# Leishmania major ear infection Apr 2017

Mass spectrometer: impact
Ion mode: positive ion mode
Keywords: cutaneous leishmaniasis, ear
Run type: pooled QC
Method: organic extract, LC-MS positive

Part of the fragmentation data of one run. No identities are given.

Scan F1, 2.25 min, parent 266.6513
m/z: 84.088; 86.105; 159.095; 120.087; 110.079; 130.063; 105.047; 132.047; 211.112; 178.141; 143.095; 168.146; 100.078; 130.106
Relative: 100; 33; 23; 21; 13; 11; 9; 9; 9; 8; 8; 8; 8; 8

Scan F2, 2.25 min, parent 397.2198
m/z: 84.088; 86.103; 110.078; 84.052; 129.107; 120.087; 116.076; 102.060; 136.081; 130.090; 85.093; 103.061; 98.070; 111.072
Relative: 100; 53; 48; 36; 25; 20; 15; 14; 14; 13; 11; 10; 10; 9

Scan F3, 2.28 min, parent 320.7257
m/z: 84.088; 86.104; 244.169; 110.077; 129.108; 84.051; 130.089; 147.119; 114.110; 130.069; 120.087; 136.082; 143.121; 103.059
Relative: 100; 81; 35; 30; 23; 19; 18; 18; 15; 15; 14; 13; 10; 10

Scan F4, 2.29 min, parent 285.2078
m/z: 84.087; 86.103; 110.076; 244.167; 226.161; 138.094; 82.071; 170.065; 120.087; 156.011; 84.054; 91.062; 260.886; 85.091
Relative: 100; 45; 41; 27; 23; 15; 14; 14; 14; 13; 13; 13; 12; 12

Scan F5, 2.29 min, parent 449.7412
m/z: 120.087; 84.088; 86.104; 129.107; 110.078; 136.083; 84.051; 88.048; 227.104; 432.862; 446.267; 116.079; 175.117; 91.062
Relative: 100; 41; 31; 25; 17; 16; 15; 11; 9; 9; 9; 9; 9; 9

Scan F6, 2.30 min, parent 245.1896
m/z: 85.036; 86.103; 110.077; 178.960; 180.967; 84.968; 117.940; 204.186; 229.208; 230.802; 150.072; 88.029; 125.001; 177.053
Relative: 100; 91; 13; 11; 11; 10; 10; 9; 9; 9; 8; 8; 8; 8

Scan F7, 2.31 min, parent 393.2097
m/z: 393.211; 120.086; 84.088; 86.104; 110.077; 84.051; 129.110; 245.099; 127.089; 91.060; 158.073; 168.087; 113.080; 157.151
Relative: 100; 55; 47; 46; 29; 14; 13; 13; 12; 12; 11; 11; 10; 10

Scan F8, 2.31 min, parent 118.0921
m/z: 118.091; 97.002; 99.026; 103.998; 94.020; 94.950; 98.993
Relative: 100; 49; 13; 12; 11; 7; 7

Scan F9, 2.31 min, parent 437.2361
m/z: 437.234; 120.086; 84.089; 129.109; 110.077; 86.103; 84.052; 102.059; 155.088; 93.053; 127.092; 115.093; 130.072; 286.074
Relative: 100; 30; 27; 26; 26; 23; 22; 10; 8; 8; 8; 8; 7; 7

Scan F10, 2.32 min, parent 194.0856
m/z: 91.062; 107.056; 135.048; 92.065; 116.997; 129.106; 176.082; 133.990; 105.051; 112.095; 172.955; 95.015; 99.100; 108.068
Relative: 100; 38; 27; 15; 11; 11; 11; 10; 10; 10; 9; 9; 9; 9

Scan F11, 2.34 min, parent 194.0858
m/z: 91.063; 135.051; 107.056; 95.093; 105.077; 137.054; 83.960; 84.967; 129.027; 134.086; 164.984; 131.028; 184.059; 191.115
Relative: 100; 27; 21; 6; 6; 6; 5; 5; 5; 5; 5; 5; 5; 5

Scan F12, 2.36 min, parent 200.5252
m/z: 176.986; 194.995; 158.974; 174.985; 140.969; 162.091; 77.013; 148.937; 105.011; 140.146; 161.046; 166.979; 114.981; 115.989
Relative: 100; 44; 39; 22; 21; 20; 18; 16; 16; 15; 14; 14; 13; 13

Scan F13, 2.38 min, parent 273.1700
m/z: 273.170; 234.956; 252.963; 84.969; 105.074; 79.062; 187.026; 91.063; 77.012; 252.996; 98.984; 228.917; 81.078; 153.000
Relative: 100; 63; 27; 15; 11; 10; 8; 7; 7; 7; 7; 7; 6; 6

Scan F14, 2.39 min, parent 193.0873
m/z: 107.056; 150.095; 91.055; 135.045; 152.066; 128.060; 97.003; 117.075; 164.059; 145.022; 84.967; 134.065; 147.007; 175.036
Relative: 100; 74; 32; 30; 29; 27; 24; 24; 23; 20; 19; 18; 18; 18

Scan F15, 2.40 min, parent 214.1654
m/z: 84.967; 102.977; 129.052; 79.032; 145.046; 200.957; 191.941; 111.044; 84.089; 93.041; 203.029; 131.004; 95.027; 168.980
Relative: 100; 26; 10; 7; 7; 7; 6; 6; 6; 5; 5; 5; 5; 5

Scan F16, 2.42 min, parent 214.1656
m/z: 84.966; 143.989; 130.054; 173.077; 102.975; 158.936; 193.123; 104.971; 134.949; 93.073; 170.968; 195.923; 74.937; 95.026
Relative: 100; 25; 24; 22; 22; 14; 13; 12; 12; 12; 12; 12; 11; 11

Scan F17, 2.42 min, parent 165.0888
m/z: 84.968; 103.014; 142.990; 95.016; 120.988; 111.046; 131.981; 123.026; 133.971; 114.041; 98.016; 125.996; 159.020; 129.066
Relative: 100; 22; 19; 16; 14; 10; 10; 9; 9; 8; 8; 7; 7; 7

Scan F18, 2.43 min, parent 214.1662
m/z: 84.967; 79.030; 102.977; 187.001; 95.021; 134.985; 129.050; 97.038; 131.008; 91.065; 130.940; 122.116; 150.073; 108.922
Relative: 100; 54; 26; 19; 18; 18; 17; 17; 15; 14; 14; 13; 13; 12

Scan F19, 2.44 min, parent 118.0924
m/z: 118.094; 95.000; 97.004; 76.936; 85.026; 94.946; 115.010; 113.007; 113.968; 103.964
Relative: 100; 12; 12; 11; 11; 10; 8; 8; 7; 5

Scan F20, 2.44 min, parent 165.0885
m/z: 84.967; 142.988; 102.975; 104.004; 151.076; 95.007; 134.983; 150.981; 143.988; 115.009; 112.973; 103.061; 103.013; 139.002
Relative: 100; 39; 35; 22; 22; 21; 21; 19; 16; 14; 14; 13; 13; 13

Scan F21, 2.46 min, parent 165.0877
m/z: 84.967; 133.986; 95.015; 142.988; 120.983; 115.060; 86.011; 103.015; 87.934; 142.067; 116.973; 76.003; 150.959; 77.005
Relative: 100; 26; 16; 15; 12; 11; 8; 8; 8; 8; 7; 7; 7; 7

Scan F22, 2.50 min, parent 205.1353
m/z: 205.135; 178.125; 84.966; 142.004; 104.054; 173.977; 109.027; 156.975; 179.126; 125.002; 143.009; 115.016; 106.054; 75.998
Relative: 100; 38; 14; 5; 4; 4; 4; 4; 4; 4; 4; 4; 4; 4

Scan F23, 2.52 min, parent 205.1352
m/z: 205.135; 178.124; 84.966; 153.016; 133.032; 170.970; 156.976; 186.996; 135.002; 144.064; 97.017; 126.999; 134.973; 101.066
Relative: 100; 44; 28; 13; 12; 10; 10; 9; 9; 8; 8; 8; 8; 7

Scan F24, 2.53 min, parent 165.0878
m/z: 84.967; 102.977; 95.016; 159.022; 77.047; 144.004; 142.980; 133.058; 135.082; 86.011; 103.011; 153.029; 121.034; 139.010
Relative: 100; 34; 17; 9; 8; 7; 7; 6; 6; 5; 5; 5; 5; 5

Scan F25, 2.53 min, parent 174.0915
m/z: 95.016; 86.011; 122.027; 123.045; 99.008; 79.028; 151.076; 103.013; 134.985; 74.939; 131.984; 143.009; 95.092; 82.073
Relative: 100; 33; 24; 16; 15; 13; 12; 11; 10; 10; 10; 10; 10; 9

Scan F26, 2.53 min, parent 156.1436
m/z: 95.017; 86.011; 79.031; 97.036; 96.016; 115.060; 150.980; 134.984; 112.039; 136.980; 100.037; 132.966; 133.986; 104.970
Relative: 100; 26; 21; 19; 18; 17; 15; 14; 13; 12; 12; 12; 11; 11

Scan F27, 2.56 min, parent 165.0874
m/z: 84.966; 95.016; 86.010; 124.091; 102.975; 97.013; 77.008; 122.101; 152.994; 121.030; 109.071; 120.985; 79.028; 112.019
Relative: 100; 69; 36; 18; 13; 12; 12; 11; 11; 9; 9; 9; 9; 9

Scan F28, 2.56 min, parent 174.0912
m/z: 95.015; 104.019; 86.011; 79.026; 142.074; 114.961; 122.024; 168.989; 170.964; 113.023; 152.997; 92.956; 100.128; 152.956
Relative: 100; 30; 28; 23; 19; 17; 16; 13; 13; 10; 10; 10; 10; 9

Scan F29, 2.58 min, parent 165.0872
m/z: 84.967; 95.015; 86.008; 102.980; 97.022; 151.081; 141.057; 97.037; 134.986; 117.009; 126.976; 160.023; 132.966; 118.972
Relative: 100; 59; 24; 21; 11; 10; 9; 9; 8; 8; 8; 8; 8; 8

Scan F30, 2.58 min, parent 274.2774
m/z: 274.277; 88.081; 252.966; 102.098; 175.008; 168.989; 84.965; 256.267; 211.068; 78.892; 142.988; 102.979; 159.893; 194.029
Relative: 100; 21; 11; 10; 9; 6; 5; 5; 5; 5; 4; 4; 4; 4

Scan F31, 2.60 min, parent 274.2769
m/z: 274.277; 234.955; 88.084; 198.934; 83.076; 193.042; 82.071; 106.089; 203.944; 85.110; 84.967; 165.013; 79.061; 114.047
Relative: 100; 26; 23; 16; 13; 11; 10; 10; 9; 8; 8; 8; 8; 8

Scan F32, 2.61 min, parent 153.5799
m/z: 95.016; 77.006; 86.011; 134.983; 84.967; 116.975; 87.033; 100.027; 105.051; 136.914; 85.867; 102.004; 151.078; 94.973
Relative: 100; 35; 19; 18; 12; 12; 11; 11; 11; 11; 10; 10; 10; 9

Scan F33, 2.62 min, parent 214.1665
m/z: 79.029; 84.966; 191.151; 81.026; 127.099; 117.081; 102.976; 120.985; 95.025; 93.044; 129.050; 85.055; 175.043; 173.144
Relative: 100; 57; 43; 22; 22; 19; 19; 17; 15; 14; 13; 13; 12; 12

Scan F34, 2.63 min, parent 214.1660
m/z: 79.029; 84.966; 77.013; 75.033; 95.023; 77.049; 93.044; 117.080; 115.063; 209.001; 85.052; 81.079; 113.032; 120.991
Relative: 100; 23; 14; 13; 11; 7; 7; 6; 4; 4; 4; 4; 4; 3

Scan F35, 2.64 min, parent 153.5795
m/z: 95.016; 86.012; 151.079; 77.008; 134.981; 114.044; 103.012; 77.021; 106.023; 150.980; 151.011; 87.009; 134.947; 95.940
Relative: 100; 29; 23; 17; 13; 11; 11; 10; 10; 9; 9; 9; 8; 8

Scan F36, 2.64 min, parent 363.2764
m/z: 171.019; 137.014; 155.022; 157.004; 153.006; 121.021; 119.001; 157.022; 138.015; 154.945; 163.039; 104.037; 123.020; 93.046
Relative: 100; 36; 34; 20; 18; 15; 14; 13; 11; 10; 9; 9; 8; 8

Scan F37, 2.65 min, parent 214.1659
m/z: 79.028; 84.967; 75.033; 93.044; 117.077; 102.977; 95.022; 99.070; 77.013; 202.958; 173.142; 97.039; 96.997; 80.027
Relative: 100; 25; 15; 13; 13; 11; 10; 8; 7; 7; 5; 5; 5; 4

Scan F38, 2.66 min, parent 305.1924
m/z: 124.008; 150.980; 152.993; 269.927; 172.984; 168.990; 186.997; 79.028; 124.971; 133.012; 170.955; 123.047; 118.985; 247.138
Relative: 100; 24; 19; 15; 14; 14; 13; 13; 13; 11; 11; 10; 10; 10

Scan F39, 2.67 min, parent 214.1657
m/z: 79.029; 191.150; 95.023; 77.014; 84.967; 173.140; 77.049; 117.079; 107.060; 115.064; 97.976; 102.975; 80.028; 211.933
Relative: 100; 24; 19; 16; 12; 10; 10; 10; 8; 7; 6; 6; 5; 5

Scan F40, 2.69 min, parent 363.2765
m/z: 171.018; 137.013; 153.008; 155.023; 121.020; 363.280; 251.151; 173.014; 123.002; 93.047; 75.034; 172.019; 109.073; 84.966
Relative: 100; 47; 36; 30; 26; 22; 21; 14; 12; 11; 11; 10; 10; 7

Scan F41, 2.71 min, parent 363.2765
m/z: 171.019; 153.008; 155.024; 137.014; 121.021; 123.019; 138.014; 154.005; 251.154; 157.001; 156.027; 173.014; 139.015; 172.021
Relative: 100; 94; 86; 63; 28; 23; 23; 21; 20; 17; 17; 16; 14; 13

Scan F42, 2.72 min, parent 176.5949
m/z: 95.016; 86.011; 151.076; 142.073; 168.990; 152.992; 133.068; 173.035; 148.998; 159.020; 154.082; 134.980; 79.029; 132.968
Relative: 100; 43; 25; 19; 11; 10; 9; 8; 7; 7; 7; 6; 5; 5

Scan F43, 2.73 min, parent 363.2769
m/z: 171.021; 155.023; 153.008; 137.014; 121.021; 157.006; 84.965; 138.016; 139.028; 175.015; 189.032; 173.009; 142.996; 93.042
Relative: 100; 75; 68; 41; 39; 26; 24; 17; 14; 14; 13; 12; 11; 11

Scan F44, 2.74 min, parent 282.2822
m/z: 282.283; 79.061; 252.279; 264.272; 105.052; 265.277; 110.104; 93.078; 193.976; 81.040; 217.090; 262.934; 225.945; 237.009
Relative: 100; 43; 33; 23; 13; 13; 12; 12; 11; 11; 10; 10; 9; 9

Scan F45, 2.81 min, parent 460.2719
m/z: 119.091; 107.092; 135.086; 120.094; 91.062; 109.070; 119.066; 117.077; 125.005; 190.967; 108.096; 86.105; 105.079; 133.069
Relative: 100; 38; 24; 13; 10; 6; 6; 5; 5; 5; 5; 5; 5; 4

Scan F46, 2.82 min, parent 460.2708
m/z: 119.092; 107.092; 135.086; 415.212; 119.065; 79.063; 460.273; 105.077; 120.094; 91.061; 172.955; 99.054; 133.075; 154.954
Relative: 100; 31; 25; 12; 9; 8; 8; 7; 7; 6; 4; 4; 3; 3

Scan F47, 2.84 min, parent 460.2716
m/z: 119.091; 107.092; 135.085; 91.059; 136.941; 120.095; 105.077; 149.018; 127.018; 119.066; 83.048; 184.058; 108.090; 139.124
Relative: 100; 41; 15; 14; 12; 10; 9; 7; 6; 6; 6; 6; 5; 5

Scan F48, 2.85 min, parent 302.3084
m/z: 91.061; 212.241; 81.078; 282.283; 79.064; 254.284; 184.076; 92.064; 264.270; 284.294; 302.307; 172.958; 285.299; 212.862
Relative: 100; 27; 18; 17; 11; 8; 7; 7; 7; 6; 6; 6; 5; 5

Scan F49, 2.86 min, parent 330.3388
m/z: 330.338; 106.090; 88.083; 312.320; 286.310; 202.973; 246.912; 282.934; 294.059; 81.078; 135.061; 145.107; 237.015; 312.370
Relative: 100; 13; 9; 7; 4; 4; 4; 4; 4; 4; 4; 3; 3; 3

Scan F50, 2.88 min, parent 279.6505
m/z: 86.103; 184.079; 154.947; 136.937; 125.006; 190.967; 104.113; 172.957; 216.982; 98.991; 180.961; 240.105; 198.971; 217.989
Relative: 100; 82; 75; 64; 61; 57; 55; 46; 29; 26; 25; 20; 19; 18

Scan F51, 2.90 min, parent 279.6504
m/z: 184.078; 104.113; 154.947; 172.956; 86.104; 136.937; 125.006; 198.972; 190.969; 216.983; 180.962; 149.017; 81.078; 118.926
Relative: 100; 88; 81; 68; 65; 55; 55; 49; 47; 29; 25; 23; 23; 22

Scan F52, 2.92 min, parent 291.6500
m/z: 104.114; 184.078; 86.104; 190.967; 136.936; 125.005; 154.946; 172.957; 198.972; 216.983; 91.061; 112.997; 98.990; 180.961
Relative: 100; 85; 72; 53; 53; 53; 52; 52; 51; 39; 24; 22; 22; 20

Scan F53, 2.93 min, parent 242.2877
m/z: 242.288; 85.106; 210.962; 155.188; 152.038; 195.945; 226.993; 171.041; 141.897; 220.834
Relative: 100; 14; 11; 10; 7; 6; 6; 6; 5; 4

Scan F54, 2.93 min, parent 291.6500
m/z: 184.078; 104.114; 86.104; 190.967; 172.957; 125.005; 136.936; 216.982; 118.927; 154.946; 91.060; 112.998; 198.973; 180.963
Relative: 100; 92; 84; 71; 62; 56; 54; 51; 50; 47; 34; 32; 26; 23

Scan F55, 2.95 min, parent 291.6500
m/z: 104.114; 86.104; 125.006; 154.946; 184.079; 190.966; 136.936; 172.956; 216.979; 198.971; 91.063; 118.928; 112.997; 180.961
Relative: 100; 98; 84; 76; 72; 67; 55; 49; 48; 47; 32; 21; 21; 19

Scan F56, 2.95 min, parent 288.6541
m/z: 184.078; 104.114; 154.946; 136.936; 190.967; 86.103; 172.956; 125.006; 216.982; 198.975; 118.925; 228.980; 240.101; 180.959
Relative: 100; 98; 80; 61; 60; 58; 55; 35; 31; 29; 23; 23; 22; 20

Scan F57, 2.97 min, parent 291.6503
m/z: 104.113; 172.957; 125.006; 154.948; 184.080; 190.968; 86.102; 136.937; 198.973; 180.960; 216.980; 98.990; 131.008; 91.060
Relative: 100; 57; 55; 51; 50; 43; 37; 30; 23; 22; 18; 17; 15; 13

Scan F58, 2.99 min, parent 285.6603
m/z: 190.967; 104.113; 154.948; 86.105; 172.957; 184.079; 136.935; 118.926; 112.997; 198.973; 125.004; 210.970; 216.985; 131.009
Relative: 100; 89; 79; 67; 63; 58; 55; 36; 32; 31; 29; 28; 24; 24

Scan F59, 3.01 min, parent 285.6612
m/z: 190.968; 104.114; 154.947; 172.958; 86.103; 184.078; 136.937; 198.971; 216.981; 98.990; 228.978; 149.019; 125.006; 131.004
Relative: 100; 61; 58; 53; 40; 33; 29; 25; 21; 17; 16; 16; 15; 13

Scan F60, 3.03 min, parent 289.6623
m/z: 86.104; 104.114; 190.969; 172.959; 184.078; 125.007; 136.936; 216.982; 154.947; 180.961; 98.990; 131.006; 118.925; 157.006
Relative: 100; 99; 97; 86; 83; 81; 71; 64; 60; 56; 43; 41; 39; 28

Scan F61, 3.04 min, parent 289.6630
m/z: 104.114; 184.079; 86.104; 125.005; 190.966; 172.955; 198.971; 131.008; 136.937; 118.928; 199.941; 154.948; 98.990; 79.063
Relative: 100; 88; 84; 78; 52; 46; 45; 40; 36; 36; 34; 34; 33; 24

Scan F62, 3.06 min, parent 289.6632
m/z: 104.114; 154.945; 102.099; 136.940; 184.077; 172.958; 190.968; 228.981; 86.104; 131.007; 118.924; 162.952; 125.008; 113.000
Relative: 100; 85; 78; 71; 71; 62; 57; 57; 56; 54; 52; 41; 39; 34

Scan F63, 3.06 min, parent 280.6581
m/z: 172.957; 190.968; 154.947; 104.114; 136.937; 86.104; 184.080; 118.927; 216.980; 125.005; 198.972; 228.981; 210.972; 112.996
Relative: 100; 86; 85; 76; 70; 57; 46; 40; 26; 25; 20; 18; 16; 11

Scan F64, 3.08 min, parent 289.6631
m/z: 104.115; 125.006; 136.937; 86.103; 190.966; 154.947; 180.963; 172.955; 105.050; 131.008; 228.984; 92.062; 98.992; 149.018
Relative: 100; 93; 82; 70; 69; 55; 55; 54; 43; 37; 37; 37; 37; 35

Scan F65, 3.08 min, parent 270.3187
m/z: 270.320; 136.937; 154.947; 172.956; 190.970; 118.926; 174.989; 162.964; 135.097; 85.106; 89.037; 267.956; 94.969; 138.992
Relative: 100; 12; 8; 6; 6; 4; 4; 3; 3; 3; 3; 3; 2; 2

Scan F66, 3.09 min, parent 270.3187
m/z: 270.318; 190.969; 154.948; 136.938; 104.114; 172.957; 85.109; 118.925; 193.974; 228.985; 102.933; 97.974; 208.976; 182.978
Relative: 100; 25; 18; 16; 11; 8; 5; 4; 4; 4; 3; 3; 3; 2

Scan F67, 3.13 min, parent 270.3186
m/z: 270.320; 136.937; 172.956; 190.966; 154.946; 118.926; 104.113; 102.934; 168.050; 115.013; 134.998; 154.918; 243.924; 95.092
Relative: 100; 30; 29; 26; 16; 13; 9; 7; 6; 5; 5; 4; 4; 4

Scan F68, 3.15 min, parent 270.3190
m/z: 270.319; 136.938; 172.958; 190.967; 154.950; 208.980; 249.982; 118.925; 213.055; 112.913; 151.018; 230.926; 150.980; 208.962
Relative: 100; 64; 59; 31; 28; 13; 8; 8; 8; 8; 8; 8; 7; 7

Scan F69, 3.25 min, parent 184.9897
m/z: 116.977; 117.991; 126.972; 84.968; 125.942; 139.993; 132.972; 142.988; 155.973; 156.979; 118.950; 81.970; 118.990; 144.001
Relative: 100; 33; 28; 14; 13; 12; 11; 11; 11; 9; 9; 8; 8; 8

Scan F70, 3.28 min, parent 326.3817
m/z: 326.381; 186.227; 184.079; 172.956; 208.972; 217.996; 74.935; 291.897; 263.909; 170.966; 186.181; 81.075; 314.011; 240.109
Relative: 100; 39; 15; 15; 8; 7; 7; 7; 6; 6; 6; 6; 6; 6

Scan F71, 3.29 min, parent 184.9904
m/z: 116.978; 84.968; 118.968; 117.983; 86.966; 134.003; 184.988; 120.985; 174.883; 102.964; 168.987; 145.988; 155.049; 95.013
Relative: 100; 26; 18; 16; 13; 13; 13; 12; 11; 11; 11; 10; 10; 10

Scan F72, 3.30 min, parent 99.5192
m/z: 97.018; 98.012; 88.012; 86.020; 88.030; 74.946; 75.952; 78.943; 92.956
Relative: 100; 42; 28; 14; 11; 10; 8; 8; 7

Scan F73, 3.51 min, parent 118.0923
m/z: 118.093; 76.941; 94.950; 97.002; 96.950; 112.957; 104.945; 74.945; 77.944; 106.940; 115.952; 108.890; 97.054
Relative: 100; 54; 33; 25; 17; 15; 9; 9; 8; 7; 7; 6; 5

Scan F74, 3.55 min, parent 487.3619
m/z: 487.359; 98.991; 136.937; 216.979; 154.944; 228.914; 378.015; 262.920; 402.762; 359.259; 85.106; 131.095; 387.655; 184.071
Relative: 100; 20; 19; 15; 14; 13; 13; 12; 12; 10; 10; 10; 9; 9

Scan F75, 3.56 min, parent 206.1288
m/z: 84.967; 163.968; 111.990; 164.929; 170.968; 195.911; 153.020; 158.016; 198.105
Relative: 100; 12; 11; 10; 10; 9; 8; 7; 5

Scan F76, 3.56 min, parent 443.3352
m/z: 443.333; 216.982; 426.318; 86.102; 136.937; 162.960; 190.961; 154.947; 264.272; 356.241; 184.085; 284.834; 88.044; 334.859
Relative: 100; 42; 20; 19; 19; 14; 13; 11; 11; 11; 11; 10; 10; 10

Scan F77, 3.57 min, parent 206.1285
m/z: 84.966; 102.976; 149.015; 157.008; 107.078; 125.993; 135.003; 118.970; 90.955; 93.060; 74.982; 184.980; 120.989; 138.995
Relative: 100; 12; 10; 10; 9; 9; 9; 8; 8; 8; 7; 7; 6; 6

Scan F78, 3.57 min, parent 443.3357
m/z: 443.336; 172.956; 184.077; 426.327; 136.938; 405.781; 104.114; 407.089; 163.021; 301.100; 88.045; 321.203; 192.964; 237.016
Relative: 100; 27; 26; 14; 13; 12; 12; 12; 11; 10; 9; 9; 9; 9

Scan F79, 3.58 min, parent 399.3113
m/z: 399.310; 154.950; 190.967; 184.079; 118.927; 240.014; 320.381; 235.898; 233.112; 96.089; 108.049; 283.267; 243.933; 91.060
Relative: 100; 35; 35; 20; 14; 12; 12; 12; 11; 10; 10; 10; 10; 10

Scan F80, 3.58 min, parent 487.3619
m/z: 487.361; 98.992; 172.955; 216.069; 271.952; 190.967; 194.954; 173.107; 217.079; 283.822; 379.851; 165.052; 446.271; 85.052
Relative: 100; 15; 13; 9; 9; 9; 8; 7; 7; 7; 7; 7; 6; 6

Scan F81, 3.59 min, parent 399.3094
m/z: 399.307; 190.971; 86.104; 184.072; 172.958; 214.963; 210.974; 88.958; 167.031; 205.074; 81.080; 190.943; 294.902; 181.109
Relative: 100; 20; 18; 15; 13; 13; 11; 11; 11; 11; 11; 10; 10; 9

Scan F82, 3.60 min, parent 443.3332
m/z: 443.335; 172.958; 264.272; 190.971; 154.946; 223.021; 364.975; 420.276; 223.097; 399.152; 426.322; 104.113; 401.228; 407.873
Relative: 100; 25; 23; 21; 21; 14; 14; 14; 13; 13; 12; 11; 11; 11

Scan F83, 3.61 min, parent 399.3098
m/z: 399.311; 136.936; 190.969; 154.947; 296.893; 172.954; 95.092; 81.076; 339.212; 382.794; 235.989; 328.880; 176.983; 397.245
Relative: 100; 38; 36; 29; 26; 25; 24; 21; 19; 16; 16; 16; 15; 15

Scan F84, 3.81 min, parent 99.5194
m/z: 97.016; 98.013; 88.005; 74.944; 89.008; 79.025; 92.957; 90.953; 74.982; 94.948
Relative: 100; 32; 23; 12; 10; 9; 9; 6; 5; 5

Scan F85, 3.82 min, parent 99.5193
m/z: 97.016; 88.013; 88.031; 98.015; 74.947; 96.995; 82.069
Relative: 100; 60; 52; 42; 39; 14; 10

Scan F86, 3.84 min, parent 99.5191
m/z: 88.011; 97.017; 98.010; 79.026; 96.999; 92.956; 89.008; 76.942; 90.008; 87.011; 90.956; 94.949
Relative: 100; 98; 29; 26; 23; 15; 14; 13; 12; 11; 9; 7

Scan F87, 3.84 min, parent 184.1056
m/z: 116.976; 115.975; 117.975; 102.960; 115.013; 149.019; 79.062; 106.057; 149.966; 117.995; 130.943; 138.949; 84.951; 110.981
Relative: 100; 25; 22; 18; 17; 17; 16; 14; 14; 13; 13; 13; 12; 12

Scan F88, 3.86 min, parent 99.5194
m/z: 97.016; 98.017; 92.957; 89.010; 94.949; 88.031; 89.971; 79.003; 97.083; 95.030
Relative: 100; 30; 23; 22; 18; 13; 13; 12; 11; 5

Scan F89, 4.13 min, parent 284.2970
m/z: 284.299; 136.937; 88.083; 246.908; 230.895; 250.995; 146.937; 95.057; 93.077; 93.062; 154.941; 172.956; 105.073; 116.976
Relative: 100; 39; 22; 18; 17; 17; 17; 15; 15; 14; 13; 12; 12; 11

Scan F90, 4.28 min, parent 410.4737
m/z: 410.475; 264.272; 184.079; 172.958; 118.926; 262.932; 136.936; 97.070; 339.216; 190.963; 352.237; 141.033; 179.035; 134.984
Relative: 100; 12; 10; 10; 5; 5; 5; 5; 5; 4; 4; 4; 4; 4

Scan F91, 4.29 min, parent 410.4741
m/z: 410.475; 190.967; 184.081; 152.012; 154.944; 264.267; 91.860; 162.956; 186.030; 184.895; 85.111; 228.984; 262.895; 318.862
Relative: 100; 15; 9; 7; 7; 7; 7; 6; 6; 6; 6; 6; 6; 6
